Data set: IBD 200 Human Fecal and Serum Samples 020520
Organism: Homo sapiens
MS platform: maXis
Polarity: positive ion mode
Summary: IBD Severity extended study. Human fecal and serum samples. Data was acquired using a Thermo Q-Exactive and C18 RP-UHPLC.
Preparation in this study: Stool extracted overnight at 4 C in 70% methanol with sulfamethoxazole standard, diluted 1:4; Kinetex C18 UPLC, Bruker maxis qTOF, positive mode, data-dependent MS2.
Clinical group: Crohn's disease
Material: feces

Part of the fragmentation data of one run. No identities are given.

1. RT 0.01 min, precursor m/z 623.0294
623.0316 100
558.0155 30
541.0126 9
540.0062 94
477.9885 29
475.9926 16
457.9833 5
455.9857 17
415.9726 11
413.9784 10
393.9711 14
351.9638 7
331.9527 7

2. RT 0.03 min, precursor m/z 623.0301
623.0318 100
558.0162 28
541.0086 9
540.0056 88
478.9872 5
477.9899 36
475.9909 17
457.9804 4
455.9870 15
415.9725 11
413.9737 8
393.9698 16
351.9617 5
333.9500 4
331.9536 4
289.9432 5

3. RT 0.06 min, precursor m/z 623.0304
623.0313 100
558.0156 26
541.0108 12
540.0064 80
477.9901 29
475.9919 13
457.9840 5
455.9862 14
415.9715 7
413.9760 6
393.9704 15
353.9553 4
351.9579 6
331.9528 8

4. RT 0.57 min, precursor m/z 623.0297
623.0325 100
558.0148 27
541.0077 10
540.0062 83
478.9892 5
477.9882 36
475.9930 18
457.9852 7
455.9850 16
415.9712 12
413.9755 11
393.9692 17
373.9649 5
351.9554 7
331.9527 6
289.9434 6

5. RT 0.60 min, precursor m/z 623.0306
623.0315 100
602.0221 3
559.0164 4
558.0168 27
541.0083 9
540.0055 78
477.9879 34
475.9928 15
457.9823 5
455.9871 11
415.9716 8
413.9785 7
393.9712 13
353.9564 3
351.9604 5
331.9521 7
289.9410 5

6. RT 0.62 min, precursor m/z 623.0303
623.0319 100
558.0161 30
541.0076 12
540.0063 99
477.9890 35
475.9925 19
455.9886 16
415.9707 13
413.9753 12
393.9680 21
353.9545 4
351.9590 6
331.9520 8
289.9428 4

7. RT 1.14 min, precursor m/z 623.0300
623.0324 100
558.0155 32
541.0093 11
540.0060 92
477.9901 36
475.9907 17
457.9803 4
455.9865 16
416.9597 4
415.9698 12
413.9763 11
393.9702 20
371.9692 4
353.9566 5
351.9609 6
331.9537 7
291.9383 4
289.9433 6
269.9369 4
125.9899 4

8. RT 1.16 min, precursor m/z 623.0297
623.0316 100
558.0149 32
541.0089 12
540.0064 98
477.9881 31
475.9962 16
457.9825 4
455.9885 14
415.9713 9
413.9769 13
393.9703 11
353.9537 6
351.9620 6
331.9526 12
291.9394 4
290.9286 4
289.9432 5

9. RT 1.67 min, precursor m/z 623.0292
623.0326 100
558.0161 29
541.0082 9
540.0054 82
477.9894 34
475.9939 19
457.9821 8
455.9876 16
415.9740 9
413.9760 14
393.9685 21
351.9599 5
331.9517 7
289.9426 5
269.9358 4

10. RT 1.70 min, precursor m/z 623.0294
623.0308 100
558.0169 26
541.0085 7
540.0065 96
478.9857 4
477.9884 32
475.9938 17
457.9830 5
455.9879 14
415.9742 10
413.9736 8
393.9695 15
391.9731 4
373.9610 4
353.9530 6
351.9568 5
331.9497 7
291.9379 4
289.9446 4

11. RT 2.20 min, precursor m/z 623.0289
623.0323 100
559.0144 6
558.0165 27
541.0076 10
540.0063 91
478.9885 5
477.9898 31
475.9959 19
457.9808 6
455.9866 14
415.9740 10
413.9758 8
395.9654 4
393.9717 20
351.9588 7
331.9572 9

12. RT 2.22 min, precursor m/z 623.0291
623.0316 100
558.0178 28
541.0065 10
540.0065 93
477.9882 32
475.9933 15
457.9797 7
455.9864 14
415.9701 10
413.9753 11
395.9633 5
393.9712 13
353.9570 4
351.9587 5
331.9512 7
289.9399 5

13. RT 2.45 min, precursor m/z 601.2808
355.1614 9
244.1289 100
229.1164 15
227.1006 11
209.1015 5
201.1212 14
147.0747 33

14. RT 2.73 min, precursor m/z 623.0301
623.0325 100
558.0143 30
541.0103 9
540.0048 88
477.9901 34
475.9961 16
455.9895 12
415.9706 12
413.9772 14
395.9652 4
393.9685 17
353.9555 4
331.9512 11
289.9421 5

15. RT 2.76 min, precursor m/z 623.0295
623.0309 100
559.0157 4
558.0151 30
541.0059 8
540.0054 88
478.9864 4
477.9865 33
475.9939 14
457.9823 4
455.9869 16
416.9594 4
415.9743 11
413.9754 8
393.9711 15
351.9585 6
331.9534 9
289.9415 5

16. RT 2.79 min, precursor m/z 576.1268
510.0487 11
453.0274 7
417.0835 5
416.0826 11
415.0807 50
399.0719 10
398.0763 15
397.0698 93
371.0913 6
354.0949 5
353.0806 17
345.1105 12
328.1064 7
327.1006 27
310.0981 6
309.0872 17
272.0500 6
255.0373 5
254.0330 36
237.0217 8
236.0221 77
219.0159 11
218.0111 100
210.0442 12
192.0312 18
180.0643 11
174.0212 32
105.0328 24

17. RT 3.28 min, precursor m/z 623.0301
623.0315 100
602.0261 4
558.0169 26
541.0074 11
540.0059 78
478.9855 4
477.9876 30
475.9976 14
457.9821 6
455.9845 14
415.9726 10
413.9750 10
393.9714 20
373.9648 5
353.9502 4
331.9552 5

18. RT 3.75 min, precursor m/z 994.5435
994.5444 46
771.3968 2
770.3872 6
769.3842 54
768.3771 100
671.3277 7
627.2668 2

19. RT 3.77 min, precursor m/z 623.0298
623.0337 100
558.0134 24
541.0058 13
540.0066 95
478.9905 4
477.9879 32
475.9919 21
457.9834 6
455.9884 18
415.9719 14
413.9781 14
393.9707 15
331.9511 7
291.9368 4

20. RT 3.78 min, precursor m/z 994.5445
994.5439 76
770.3752 12
769.3749 35
768.3769 100
671.3253 5

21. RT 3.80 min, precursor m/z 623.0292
623.0317 100
558.0143 26
541.0077 11
540.0062 93
477.9878 29
475.9944 21
457.9863 5
455.9868 16
415.9720 13
413.9737 10
393.9712 17
371.9652 4
353.9547 5
352.9463 4
331.9557 7
269.9416 4

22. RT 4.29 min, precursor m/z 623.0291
623.0325 100
558.0168 25
541.0074 9
540.0059 88
477.9897 31
475.9935 17
455.9871 13
415.9722 11
413.9781 9
395.9666 4
393.9723 14
353.9527 4
351.9617 8
331.9517 10
329.9559 4
289.9430 4
125.9895 5

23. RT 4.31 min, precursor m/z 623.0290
623.0323 100
559.0249 4
558.0165 28
541.0122 7
540.0065 88
478.9837 4
477.9883 29
475.9920 21
457.9794 4
455.9857 13
415.9704 14
413.9723 9
393.9695 17
373.9626 4
351.9557 5
331.9538 9

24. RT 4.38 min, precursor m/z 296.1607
294.1338 7
286.1653 9
285.1570 41
283.1433 13
266.1356 9
225.1387 12
212.1287 16
211.1190 18
180.1045 6
165.0727 8
164.0691 24
136.0726 12
127.0928 8
125.0803 47
124.0744 100
110.0566 17
96.0806 9
79.0523 10

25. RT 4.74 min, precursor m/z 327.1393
283.0422 9
217.0695 8
216.0622 36
189.0723 7
188.0696 26
124.0274 6
123.0250 100

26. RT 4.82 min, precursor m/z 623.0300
623.0311 100
558.0154 22
541.0060 7
540.0060 84
477.9902 25
475.9939 16
455.9858 9
415.9709 9
413.9776 9
393.9702 10
351.9612 5
331.9546 4
125.9933 4

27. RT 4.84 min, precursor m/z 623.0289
623.0330 100
559.0323 4
558.0171 27
541.0072 10
540.0054 75
477.9889 28
475.9959 10
455.9908 12
415.9753 5
413.9746 5
393.9703 14
351.9564 4
331.9553 6
289.9439 5

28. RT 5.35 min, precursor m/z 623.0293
623.0318 100
558.0149 32
541.0085 13
540.0071 87
477.9890 29
475.9953 16
457.9798 6
455.9899 11
415.9747 13
413.9770 9
393.9687 16
353.9573 3
351.9572 5
331.9505 6
290.9339 3
289.9416 3
248.9792 3
125.9904 4

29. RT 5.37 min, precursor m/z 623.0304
623.0327 100
558.0139 34
541.0099 9
540.0063 85
477.9918 34
475.9924 26
455.9876 19
415.9715 15
413.9744 14
393.9734 20
353.9509 4
352.9398 4
351.9600 7
331.9536 7
329.9575 4
289.9423 6
269.9373 5
125.9906 6

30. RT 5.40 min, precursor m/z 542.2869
483.2082 13
339.1685 7
323.1152 6
209.0777 7
181.0885 7
163.1154 7
162.1127 100
103.0371 5
80.9460 14

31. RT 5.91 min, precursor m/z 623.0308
623.0329 100
558.0143 32
541.0115 14
540.0056 90
478.9783 5
477.9904 35
475.9944 16
457.9805 5
455.9844 12
415.9739 14
413.9732 9
393.9705 17
353.9558 4
351.9618 5
331.9539 13
329.9602 5
289.9428 6
269.9366 4

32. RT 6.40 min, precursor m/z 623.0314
623.0331 100
559.0224 4
558.0156 27
541.0090 12
540.0056 83
478.9820 4
477.9886 33
475.9943 21
455.9912 11
415.9710 9
413.9727 11
393.9682 12
351.9570 6
331.9533 4
329.9569 4
289.9439 5

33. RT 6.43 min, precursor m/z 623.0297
623.0319 96
559.0131 5
558.0147 27
541.0091 10
540.0052 100
478.9858 4
477.9888 38
475.9949 16
457.9809 6
455.9875 17
415.9721 11
413.9751 8
393.9680 17
351.9550 5
331.9513 10
289.9457 4
269.9364 4
267.9389 4

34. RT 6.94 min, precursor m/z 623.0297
623.0320 100
602.0253 5
559.0192 5
558.0159 25
541.0087 4
540.0066 76
477.9874 36
475.9933 15
457.9816 5
455.9868 15
415.9698 9
413.9763 10
411.9825 5
395.9643 4
393.9691 19
353.9558 4
351.9558 5
349.9580 4
331.9533 6
309.9494 5
237.1072 4

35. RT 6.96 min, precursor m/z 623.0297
623.0306 100
558.0137 24
542.0181 3
541.0080 8
540.0063 82
478.9883 3
477.9862 20
475.9954 13
457.9798 7
455.9870 11
415.9683 8
413.9766 11
395.9682 5
393.9702 14
351.9581 3
331.9539 8
292.9230 3
290.9235 3
289.9448 6
287.9510 4

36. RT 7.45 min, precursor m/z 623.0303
623.0327 100
558.0168 27
541.0069 11
540.0049 86
478.9982 5
477.9904 43
475.9939 18
455.9887 16
415.9706 12
413.9727 11
393.9691 9
351.9656 5
331.9514 9
329.9621 4
291.9385 5
290.9229 6
290.0068 4
289.9442 7
269.9359 4
125.9906 6

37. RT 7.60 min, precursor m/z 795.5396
795.5469 100
345.2401 14
247.1092 7
226.9471 6
209.0757 5

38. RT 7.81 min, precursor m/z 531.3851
531.3846 100
283.1116 5

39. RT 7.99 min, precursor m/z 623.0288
623.0323 96
559.0201 5
558.0149 38
541.0111 8
540.0056 100
477.9881 32
476.9657 4
475.9950 21
457.9842 5
455.9868 19
416.9525 5
415.9716 12
413.9762 9
393.9671 17
373.9615 6
353.9517 4
331.9543 6
329.9555 5
311.9442 5
289.9421 5

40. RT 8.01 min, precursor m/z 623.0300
623.0329 100
602.0218 4
558.0143 25
541.0087 7
540.0058 95
494.0065 4
478.9908 6
477.9911 31
476.9888 4
475.9922 13
457.9847 5
455.9835 13
415.9655 12
413.9748 9
393.9675 18
351.9563 5
331.9504 12
123.0409 4

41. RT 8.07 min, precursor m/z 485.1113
485.1111 100
483.2433 6
309.1360 6
307.1560 8
268.1461 6
226.9525 6
207.0974 6
179.0668 6
165.0514 6
123.0405 7
97.0642 5

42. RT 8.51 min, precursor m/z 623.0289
623.0303 100
602.0230 4
559.0258 5
558.0163 25
541.0080 11
540.0068 76
478.9866 5
477.9844 24
475.9927 14
455.9836 10
415.9698 11
413.9753 10
411.9803 6
394.9728 3
393.9697 17
373.9626 7
351.9614 4
331.9554 7
325.2159 4
291.9432 4
290.0032 4
289.9399 5
269.9391 9
251.1250 4
250.9082 3
226.9534 4

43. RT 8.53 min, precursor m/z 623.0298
623.0322 100
602.0228 6
558.0145 30
541.0143 8
540.0050 95
477.9889 38
475.9917 10
457.9871 8
455.9929 21
415.9717 12
413.9705 6
395.9680 5
393.9690 16
353.9478 5
351.9605 9
331.9508 11
323.1467 4
309.9475 4
289.9480 4
287.9539 4
197.0791 5
121.0656 4

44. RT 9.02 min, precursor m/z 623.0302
623.0309 100
621.4247 6
559.0154 5
558.0155 26
541.0043 15
540.0062 100
477.9891 47
476.9807 5
475.9979 25
457.9849 10
455.9805 7
425.2309 4
415.9708 16
413.9760 19
393.9659 18
391.9700 4
371.9728 4
354.9354 7
351.9597 6
333.9424 6
331.9511 7
307.1086 4
291.9368 4
289.9426 8
181.0820 5
158.9613 6
137.0548 7
123.0403 11

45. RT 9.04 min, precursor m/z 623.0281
623.0323 100
619.4828 5
559.0181 6
558.0136 36
541.0065 11
540.0029 77
477.9901 31
475.9909 26
456.9964 5
455.9849 17
415.9757 17
414.9557 5
413.9767 16
393.9673 13
352.9425 6
351.9617 6
331.9575 13
323.1438 6
311.9396 5
293.1350 5
292.9201 4
290.9280 9
289.9404 7
283.1153 4
269.9336 4
248.9731 5
193.0810 4
123.0389 7

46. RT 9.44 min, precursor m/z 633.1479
633.1519 100
631.4862 4
631.3757 3
295.1509 3
226.8761 4
220.1004 3
211.0895 4
191.0338 4
179.1000 3
158.9605 4
151.0756 3

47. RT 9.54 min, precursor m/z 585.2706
583.4195 5
351.2180 5
341.1494 5
323.1467 12
310.8357 5
309.1634 4
301.1570 4
300.1435 32
299.1395 100
295.1494 6
281.0988 7
252.8722 5
251.1223 7
244.8519 5
242.8469 7
239.0872 5
237.1098 11
221.0772 5
193.0799 8
184.8907 6
181.0817 10
139.1113 6
95.0870 7

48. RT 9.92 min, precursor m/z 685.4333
685.4351 100
683.5973 5
683.4673 6
683.3816 7
629.4706 6
397.1908 5
383.1722 8
381.1776 7
367.1689 8
337.1687 6
323.1443 12
307.1607 5
295.1512 17
285.1316 5
265.1420 9
251.1250 6
243.9464 5
237.1062 11
235.1330 7
233.1120 5
226.9504 19
216.9221 11
195.0979 9
179.0676 6
158.9619 8
137.0545 10
123.0412 11
121.0629 6

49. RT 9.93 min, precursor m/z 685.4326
685.4352 100
683.6024 9
683.5652 6
627.4883 5
362.9206 7
323.1487 14
312.3072 8
311.1443 9
310.1483 5
306.9929 5
295.1523 6
279.1174 5
269.1290 6
267.1216 8
237.1061 22
226.9491 15
216.9204 10
197.0754 8
195.1034 6
193.0869 5
191.1045 6
184.8910 5
166.0530 7
164.0824 6
153.0533 7
137.0563 6
123.0405 16
90.9772 7

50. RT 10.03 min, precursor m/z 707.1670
707.1688 100
571.2620 3
379.1960 4
353.1555 3
351.2124 4
335.1833 3
323.0926 3
310.8394 3
300.8036 3
237.1086 10
226.9532 8
225.1048 3
211.0925 6
209.0763 5
200.9510 6
197.0806 3
181.1250 3
159.0427 3
158.9621 4
123.0426 4

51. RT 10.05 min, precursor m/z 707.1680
707.1675 100
705.5137 5
455.2240 3
433.2803 3
421.2003 3
407.2020 4
369.1569 3
365.1950 7
361.2675 3
325.1519 3
283.1159 4
267.1187 6
226.9515 12
211.0875 4
200.9518 15
181.0801 4
154.0569 4
123.0406 6
120.0529 3
